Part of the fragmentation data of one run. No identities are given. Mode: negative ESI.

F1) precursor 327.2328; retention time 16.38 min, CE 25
peak 283.243 I=100
peak 75.008 I=94
peak 229.089 I=48
peak 95.861 I=27

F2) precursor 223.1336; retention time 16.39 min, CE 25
peak 223.134 I=100
peak 162.893 I=91
peak 161.885 I=61
peak 190.888 I=51
peak 146.897 I=44
peak 181.122 I=29
peak 179.107 I=26
peak 179.070 I=23
peak 178.912 I=14
peak 135.080 I=13

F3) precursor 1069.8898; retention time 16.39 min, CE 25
peak 1009.871 I=100
peak 301.238 I=54
peak 753.629 I=50
peak 301.197 I=35
peak 255.233 I=30
peak 227.272 I=18
peak 851.169 I=16
peak 177.183 I=16
peak 720.618 I=16
peak 916.305 I=16

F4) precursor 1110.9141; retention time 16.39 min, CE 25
peak 826.678 I=100
peak 798.648 I=83
peak 255.232 I=79
peak 301.215 I=76
peak 83.013 I=70
peak 808.670 I=69
peak 646.614 I=67
peak 377.221 I=58
peak 222.974 I=53
peak 116.993 I=51
peak 777.436 I=46

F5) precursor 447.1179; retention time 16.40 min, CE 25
peak 231.472 I=100
peak 362.264 I=90
peak 78.673 I=85
peak 301.219 I=79
peak 320.891 I=77

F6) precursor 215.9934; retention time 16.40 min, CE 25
peak 215.993 I=100
peak 144.008 I=2
peak 157.862 I=1
peak 125.872 I=1

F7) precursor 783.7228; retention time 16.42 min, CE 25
peak 279.234 I=100
peak 521.494 I=45
peak 783.728 I=41
peak 698.698 I=26
peak 119.874 I=21
peak 166.814 I=20

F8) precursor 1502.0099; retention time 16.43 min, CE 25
peak 1501.995 I=100
peak 279.231 I=92
peak 152.995 I=63
peak 281.248 I=45
peak 301.238 I=39
peak 415.229 I=34
peak 280.240 I=28
peak 688.452 I=24
peak 78.958 I=22
peak 442.054 I=20
peak 279.332 I=20
peak 525.664 I=20
peak 379.922 I=20
peak 185.852 I=19
peak 449.161 I=19
peak 307.453 I=19
peak 166.866 I=18
peak 107.218 I=18
peak 129.316 I=17
peak 221.613 I=16

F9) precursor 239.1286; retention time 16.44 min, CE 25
peak 102.956 I=100
peak 195.139 I=96
peak 239.128 I=66
peak 223.028 I=34
peak 195.174 I=17

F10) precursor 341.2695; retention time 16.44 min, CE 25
peak 75.007 I=100
peak 297.245 I=60
peak 281.088 I=58
peak 239.041 I=52
peak 283.264 I=40
peak 110.929 I=16
peak 204.017 I=14

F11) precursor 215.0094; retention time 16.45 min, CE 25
peak 215.009 I=100
peak 182.860 I=1

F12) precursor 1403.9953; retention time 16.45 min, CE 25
peak 255.233 I=100
peak 673.482 I=66
peak 1403.990 I=58
peak 281.248 I=50
peak 152.995 I=45
peak 391.226 I=44
peak 301.219 I=32
peak 78.958 I=28
peak 409.238 I=17
peak 417.242 I=12
peak 809.472 I=9
peak 729.510 I=8
peak 1098.863 I=6
peak 168.048 I=6
peak 725.702 I=6
peak 399.487 I=6
peak 1347.405 I=6
peak 540.036 I=5
peak 79.046 I=4

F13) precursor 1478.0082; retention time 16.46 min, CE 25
peak 279.233 I=100
peak 1477.996 I=49
peak 152.995 I=46
peak 415.227 I=35
peak 78.958 I=25
peak 281.248 I=23
peak 723.504 I=17
peak 697.481 I=15
peak 307.265 I=13
peak 433.236 I=11
peak 725.511 I=10
peak 280.236 I=9
peak 301.218 I=8
peak 695.461 I=8
peak 417.241 I=7
peak 902.150 I=5

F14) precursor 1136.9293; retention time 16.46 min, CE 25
peak 826.675 I=100
peak 301.225 I=74
peak 808.673 I=71
peak 646.618 I=66
peak 281.248 I=59
peak 113.023 I=33
peak 89.023 I=21
peak 295.263 I=20
peak 83.013 I=20
peak 143.035 I=13
peak 664.620 I=13
peak 272.193 I=11

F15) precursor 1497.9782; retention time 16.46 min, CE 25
peak 279.233 I=100
peak 1497.961 I=47
peak 152.995 I=37
peak 415.225 I=37
peak 78.958 I=29
peak 301.219 I=28
peak 280.236 I=19
peak 433.235 I=17
peak 697.477 I=13
peak 281.252 I=13
peak 843.883 I=10
peak 363.383 I=10
peak 863.838 I=9
peak 233.182 I=8

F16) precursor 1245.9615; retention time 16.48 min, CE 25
peak 279.233 I=100
peak 255.232 I=35
peak 1245.963 I=29
peak 281.248 I=7
peak 666.602 I=4
peak 110.939 I=4
peak 518.174 I=4
peak 138.157 I=4
peak 811.786 I=4
peak 627.774 I=4

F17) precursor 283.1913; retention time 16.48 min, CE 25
peak 283.195 I=100
peak 221.190 I=13
peak 265.181 I=13

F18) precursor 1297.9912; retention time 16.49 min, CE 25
peak 279.232 I=100
peak 281.248 I=82
peak 1297.977 I=35
peak 301.203 I=17
peak 301.243 I=16
peak 110.940 I=13
peak 874.070 I=11
peak 338.283 I=11
peak 171.926 I=10

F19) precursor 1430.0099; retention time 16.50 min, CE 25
peak 255.233 I=100
peak 1429.997 I=86
peak 281.248 I=81
peak 152.995 I=72
peak 699.495 I=50
peak 301.215 I=47
peak 391.226 I=43
peak 78.958 I=40
peak 673.482 I=38
peak 279.232 I=31
peak 409.239 I=21
peak 307.266 I=19
peak 417.239 I=17
peak 283.265 I=16
peak 392.233 I=15
peak 698.494 I=13
peak 773.178 I=13
peak 584.028 I=13
peak 913.784 I=12
peak 202.142 I=12
peak 237.846 I=12
peak 346.349 I=12

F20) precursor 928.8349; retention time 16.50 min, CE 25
peak 301.212 I=100
peak 255.234 I=88
peak 253.217 I=53
peak 723.385 I=26
peak 191.180 I=18
peak 430.842 I=18

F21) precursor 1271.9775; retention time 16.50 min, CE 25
peak 279.233 I=100
peak 281.248 I=52
peak 1271.970 I=33
peak 255.233 I=18
peak 215.055 I=6

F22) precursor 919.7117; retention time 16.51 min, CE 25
peak 741.609 I=100
peak 301.220 I=30
peak 139.120 I=27
peak 717.743 I=26
peak 596.339 I=26
peak 390.174 I=25
peak 729.801 I=25
peak 873.704 I=24
peak 144.887 I=24
peak 348.337 I=22

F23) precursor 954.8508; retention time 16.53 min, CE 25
peak 279.233 I=100
peak 301.233 I=9
peak 281.248 I=6
peak 301.196 I=4
peak 474.061 I=4
peak 235.974 I=3
peak 278.793 I=3
peak 77.877 I=3
peak 332.922 I=3
peak 304.217 I=3
peak 168.041 I=3

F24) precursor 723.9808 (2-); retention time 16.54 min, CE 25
peak 279.233 I=100
peak 280.236 I=15
peak 415.225 I=14
peak 152.995 I=10
peak 281.248 I=8
peak 723.984 I=5
peak 416.231 I=4
peak 231.291 I=4
peak 126.222 I=3
peak 1051.443 I=3
peak 489.261 I=3
peak 168.056 I=2
peak 307.796 I=2
peak 224.711 I=2
peak 187.654 I=2

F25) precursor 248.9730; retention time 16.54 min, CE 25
peak 248.973 I=100
peak 112.985 I=5

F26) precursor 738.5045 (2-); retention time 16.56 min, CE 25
peak 279.232 I=100
peak 281.247 I=33
peak 307.263 I=30
peak 303.232 I=29
peak 415.229 I=29
peak 280.237 I=23
peak 738.506 I=21
peak 152.995 I=14
peak 359.079 I=14
peak 87.658 I=12
peak 233.880 I=11
peak 86.217 I=11

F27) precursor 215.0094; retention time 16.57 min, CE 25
peak 215.009 I=100
peak 154.947 I=1

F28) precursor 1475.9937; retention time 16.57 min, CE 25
peak 279.234 I=100
peak 1475.973 I=64
peak 301.238 I=56
peak 152.995 I=40
peak 415.227 I=32
peak 78.958 I=29
peak 110.934 I=17
peak 865.750 I=16
peak 280.237 I=14
peak 254.037 I=14
peak 565.771 I=14
peak 509.612 I=14
peak 941.678 I=14
peak 652.359 I=14

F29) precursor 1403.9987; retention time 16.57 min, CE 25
peak 255.232 I=100
peak 391.227 I=51
peak 281.251 I=47
peak 152.995 I=35
peak 301.243 I=32
peak 673.487 I=31
peak 228.745 I=28
peak 674.487 I=25
peak 740.501 I=22
peak 685.358 I=22
peak 256.237 I=22
peak 620.425 I=21
peak 78.957 I=19
peak 93.976 I=18
peak 228.771 I=18

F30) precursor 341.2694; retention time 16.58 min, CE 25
peak 75.008 I=100
peak 297.243 I=73
peak 227.123 I=55
peak 301.233 I=35
peak 341.271 I=30
peak 283.264 I=27
peak 281.088 I=26
peak 179.055 I=25
peak 239.042 I=24
peak 89.023 I=24
peak 110.927 I=19
peak 309.150 I=19
peak 81.983 I=19
peak 119.034 I=18

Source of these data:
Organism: Mus musculus
Instrument: Thermo Q Exactive Plus Orbitrap
Study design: Hepatic lipidomics in mice tests how overexpressed LBP (LBP knock-in) changes liver lipid composition on normal or 16-week high-fat diet. A second set compares wild-type mice after 24 h fasting with and without 3 h N-acetylcysteine treatment.
Material: liver
Genotype: wild type
Method: negative mode, reversed phase C18
Time: 3 h NAC
Treatment: 24 h fasting then N-acetylcysteine
Data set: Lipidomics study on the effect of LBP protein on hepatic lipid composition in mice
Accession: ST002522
